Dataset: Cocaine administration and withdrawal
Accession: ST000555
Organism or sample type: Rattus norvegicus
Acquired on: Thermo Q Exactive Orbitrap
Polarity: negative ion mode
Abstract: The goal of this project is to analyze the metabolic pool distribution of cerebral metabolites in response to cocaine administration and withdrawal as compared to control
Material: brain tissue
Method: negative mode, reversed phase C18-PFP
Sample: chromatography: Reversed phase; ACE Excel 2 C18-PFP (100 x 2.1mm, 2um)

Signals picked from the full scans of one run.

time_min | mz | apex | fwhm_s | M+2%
5.88 | 617.8 | 6.8e3 | 10 | -
5.88 | 641.7 | 6.8e3 | 3 | -
5.88 | 794.7 | 6.7e3 | 2 | -
5.88 | 951.4 | 6.3e3 | 5 | -
5.88 | 468.4 | 6.1e3 | 4 | -
5.89 | 786.5 | 2.6e4 | 7 | -
5.89 | 657.2 | 1.7e4 | 2 | -
5.89 | 957.4 | 1.6e4 | 4 | -
5.89 | 791.7 | 1.5e4 | 11 | -
5.89 | 623.3 | 1.3e4 | 7 | -
5.89 | 865.1 | 1.2e4 | 2 | -
5.89 | 829.1 | 1.2e4 | 2 | -
5.89 | 930.7 | 1.1e4 | 3 | -
5.89 | 680.7 | 9.6e3 | 5 | -
5.89 | 710.5 | 9.5e3 | 13 | -
5.89 | 585.8 | 8.3e3 | 2 | -
5.89 | 756.5 | 7.4e3 | 6 | -
5.89 | 492.6 | 6.7e3 | 3 | -
5.89 | 607.7 | 2.9e4 | 9 | -
5.89 | 518.5 | 2.9e4 | 13 | -
5.89 | 665.4 | 2.6e4 | 2 | -
5.89 | 787.5 | 2.3e4 | 4 | -
5.89 | 666.6 | 2.0e4 | 2 | -
5.89 | 629.1 | 1.8e4 | 2 | -
5.89 | 250.9 | 1.6e4 | 3 | -
5.89 | 638.9 | 1.5e4 | 3 | -
5.89 | 880.4 | 1.3e4 | 5 | -
5.89 | 701.5 | 1.3e4 | 6 | -
5.89 | 498.7 | 1.1e4 | 4 | -
5.89 | 970.0 | 1.1e4 | 8 | -
5.89 | 945.8 | 1.0e4 | 3 | -
5.89 | 398.6 | 9.8e3 | 5 | -
5.89 | 925.8 | 9.7e3 | 2 | -
5.89 | 905.7 | 9.2e3 | 6 | -
5.89 | 396.5 | 8.1e3 | 4 | -
5.89 | 683.7 | 7.7e3 | 5 | -
5.89 | 949.2 | 7.4e3 | 4 | -
5.89 | 716.5 | 7.2e3 | 3 | -
5.89 | 223.2 | 7.0e3 | 8 | -
5.89 | 712.7 | 6.5e3 | 4 | -
5.89 | 425.3 | 6.2e3 | 5 | -
5.90 | 901.8 | 3.9e4 | 5 | -
5.90 | 887.5 | 2.4e4 | 4 | -
5.90 | 606.3 | 2.3e4 | 4 | -
5.90 | 911.3 | 2.0e4 | 2 | -
5.90 | 655.5 | 1.3e4 | 3 | -
5.90 | 942.8 | 1.3e4 | 2 | -
5.90 | 487.4 | 1.3e4 | 8 | -
5.90 | 621.7 | 1.1e4 | 9 | -
5.90 | 855.7 | 1.1e4 | 5 | -
5.90 | 581.0 | 1.0e4 | 6 | -
5.90 | 410.4 | 9.9e3 | 2 | -
5.90 | 884.9 | 9.3e3 | 5 | -
5.90 | 381.4 | 8.7e3 | 9 | -
5.90 | 505.5 | 8.0e3 | 3 | -
5.90 | 564.6 | 6.8e3 | 5 | -
5.90 | 777.7 | 6.6e3 | 5 | -
5.90 | 354.9 | 6.6e3 | 6 | -
5.91 | 369.8 | 3.3e4 | 2 | -
5.91 | 958.0 | 2.2e4 | 3 | -
5.91 | 982.1 | 2.0e4 | 10 | -
5.91 | 826.1 | 1.8e4 | 3 | -
5.91 | 984.9 | 1.3e4 | 2 | -
5.91 | 879.3 | 1.3e4 | 8 | -
5.91 | 706.5 | 1.2e4 | 5 | -
5.91 | 704.6 | 1.0e4 | 9 | -
5.91 | 747.5 | 7.8e3 | 4 | -
5.91 | 678.7 | 7.4e3 | 2 | -
5.91 | 966.6 | 7.2e3 | 9 | -
5.91 | 578.8 | 6.7e3 | 4 | -
5.91 | 753.7 | 6.3e3 | 3 | -
5.91 | 325.4 | 1.8e4 | 5 | -
5.91 | 730.9 | 1.8e4 | 3 | -
5.91 | 848.4 | 1.6e4 | 3 | -
5.91 | 595.7 | 1.6e4 | 2 | -
5.91 | 583.4 | 1.5e4 | 4 | -
5.91 | 851.5 | 1.5e4 | 21 | -
5.91 | 466.4 | 1.4e4 | 2 | -
5.91 | 715.5 | 1.2e4 | 6 | -
5.91 | 275.3 | 1.2e4 | 10 | -
5.91 | 960.7 | 7.9e3 | 2 | -
5.91 | 927.4 | 7.7e3 | 5 | -
5.91 | 757.8 | 7.1e3 | 7 | -
5.91 | 822.9 | 6.5e3 | 2 | -
5.92 | 368.4 | 3.5e4 | 3 | -
5.92 | 376.8 | 3.0e4 | 3 | -
5.92 | 632.7 | 2.9e4 | 16 | -
5.92 | 674.7 | 2.5e4 | 7 | -
5.92 | 582.1 | 2.4e4 | 2 | -
5.92 | 334.4 | 2.3e4 | 23 | -
5.92 | 286.3 | 1.9e4 | 2 | -
5.92 | 894.6 | 1.9e4 | 7 | -
5.92 | 651.6 | 1.4e4 | 10 | -
5.92 | 618.7 | 1.3e4 | 9 | -
5.92 | 552.6 | 1.2e4 | 6 | -
5.92 | 603.0 | 1.2e4 | 5 | -
5.92 | 596.1 | 1.1e4 | 4 | -
5.92 | 653.5 | 1.0e4 | 5 | -
5.92 | 828.5 | 9.8e3 | 4 | -
5.92 | 703.8 | 9.5e3 | 3 | -
5.92 | 948.1 | 9.2e3 | 8 | -
5.92 | 940.5 | 8.6e3 | 15 | -
5.92 | 520.5 | 8.4e3 | 7 | -
5.92 | 763.8 | 8.3e3 | 9 | -
5.92 | 265.1 | 6.2e3 | 3 | -
5.92 | 948.6 | 5.8e3 | 5 | -
5.93 | 409.3 | 3.6e4 | 8 | -
5.93 | 367.4 | 3.5e4 | 5 | -
5.93 | 337.4 | 3.3e4 | 3 | -
5.93 | 857.6 | 2.9e4 | 9 | -
5.93 | 863.7 | 2.4e4 | 5 | -
5.93 | 631.7 | 2.2e4 | 10 | -
5.93 | 693.5 | 2.0e4 | 8 | -
5.93 | 934.1 | 1.7e4 | 3 | -
5.93 | 973.7 | 1.6e4 | 6 | -
5.93 | 608.8 | 1.5e4 | 8 | -
5.93 | 388.9 | 1.5e4 | 4 | -
5.93 | 375.1 | 1.4e4 | 5 | -
5.93 | 932.0 | 1.4e4 | 3 | -
5.93 | 250.4 | 1.2e4 | 3 | -
5.93 | 720.6 | 1.1e4 | 10 | -
5.93 | 553.6 | 9.8e3 | 7 | -
5.93 | 461.5 | 9.6e3 | 3 | -
5.93 | 782.6 | 9.5e3 | 3 | -
5.93 | 695.7 | 9.2e3 | 5 | -
5.93 | 869.4 | 8.8e3 | 7 | -
5.93 | 441.4 | 7.2e3 | 9 | -
5.93 | 997.3 | 7.2e3 | 8 | -
5.93 | 197.1 | 6.7e3 | 11 | -
5.94 | 351.3 | 2.4e4 | 7 | -
5.94 | 707.3 | 1.3e4 | 9 | -
5.94 | 986.4 | 1.2e4 | 5 | -
5.94 | 925.0 | 1.0e4 | 6 | -
5.94 | 683.2 | 1.0e4 | 5 | -
5.94 | 399.1 | 9.7e3 | 4 | -
5.94 | 865.4 | 9.5e3 | 3 | -
5.94 | 630.2 | 9.1e3 | 3 | -
5.94 | 823.5 | 7.7e3 | 6 | -
5.94 | 348.4 | 7.7e3 | 9 | -
5.94 | 203.1 | 6.8e3 | 16 | -
5.94 | 239.1 | 6.7e3 | 4 | -
5.94 | 958.9 | 3.0e4 | 15 | -
5.94 | 681.8 | 1.9e4 | 3 | -
5.94 | 605.0 | 1.8e4 | 7 | -
5.94 | 635.7 | 1.7e4 | 7 | -
5.94 | 977.8 | 1.6e4 | 2 | -
5.94 | 981.1 | 1.6e4 | 6 | -
5.94 | 404.4 | 1.5e4 | 2 | -
5.94 | 382.3 | 1.4e4 | 3 | -
5.94 | 644.2 | 1.3e4 | 8 | -
5.94 | 341.2 | 1.1e4 | 3 | -
5.94 | 970.7 | 1.0e4 | 4 | -
5.95 | 309.3 | 3.4e4 | 8 | -
5.95 | 665.0 | 3.0e4 | 10 | -
5.95 | 392.9 | 2.6e4 | 6 | -
5.95 | 570.1 | 2.5e4 | 2 | -
5.95 | 656.6 | 2.1e4 | 4 | -
5.95 | 667.1 | 1.7e4 | 10 | -
5.95 | 920.3 | 1.7e4 | 15 | -
5.95 | 727.6 | 1.5e4 | 3 | -
5.95 | 642.1 | 1.3e4 | 4 | -
5.95 | 639.8 | 1.3e4 | 3 | -
5.95 | 846.3 | 1.2e4 | 5 | -
5.95 | 373.4 | 1.2e4 | 8 | -
5.95 | 354.4 | 1.1e4 | 2 | -
5.95 | 944.5 | 1.1e4 | 3 | -
5.95 | 584.1 | 8.8e3 | 3 | -
5.95 | 814.5 | 7.7e3 | 8 | -
5.95 | 151.1 | 7.2e3 | 10 | -
5.95 | 922.9 | 7.0e3 | 6 | -
5.95 | 715.1 | 6.3e3 | 4 | -
5.96 | 673.7 | 3.8e4 | 8 | -
5.96 | 659.7 | 2.9e4 | 10 | -
5.96 | 327.3 | 2.6e4 | 3 | -
5.96 | 241.3 | 2.4e4 | 2 | -
5.96 | 606.9 | 2.3e4 | 8 | -
5.96 | 773.6 | 2.2e4 | 8 | -
5.96 | 719.6 | 2.0e4 | 10 | -
5.96 | 994.5 | 1.5e4 | 5 | -
5.96 | 864.4 | 1.4e4 | 6 | -
5.96 | 991.9 | 1.3e4 | 4 | -
5.96 | 653.8 | 1.3e4 | 5 | -
5.96 | 989.9 | 1.2e4 | 4 | -
5.96 | 543.0 | 1.2e4 | 2 | -
5.96 | 577.6 | 1.2e4 | 2 | -
5.96 | 465.5 | 1.2e4 | 9 | -
5.96 | 694.5 | 1.1e4 | 10 | -
5.96 | 987.6 | 1.1e4 | 3 | -
5.96 | 682.3 | 1.1e4 | 6 | -
5.96 | 945.5 | 1.1e4 | 5 | -
5.96 | 593.0 | 1.0e4 | 4 | -
5.96 | 966.9 | 1.0e4 | 5 | -
5.96 | 476.6 | 1.0e4 | 11 | -
5.96 | 745.6 | 1.0e4 | 6 | -
5.96 | 293.2 | 1.0e4 | 3 | -
5.96 | 492.9 | 8.8e3 | 4 | -
5.96 | 641.4 | 8.8e3 | 9 | -
5.96 | 746.7 | 7.9e3 | 7 | -
5.96 | 891.1 | 3.5e4 | 8 | -
5.96 | 650.8 | 2.4e4 | 4 | -
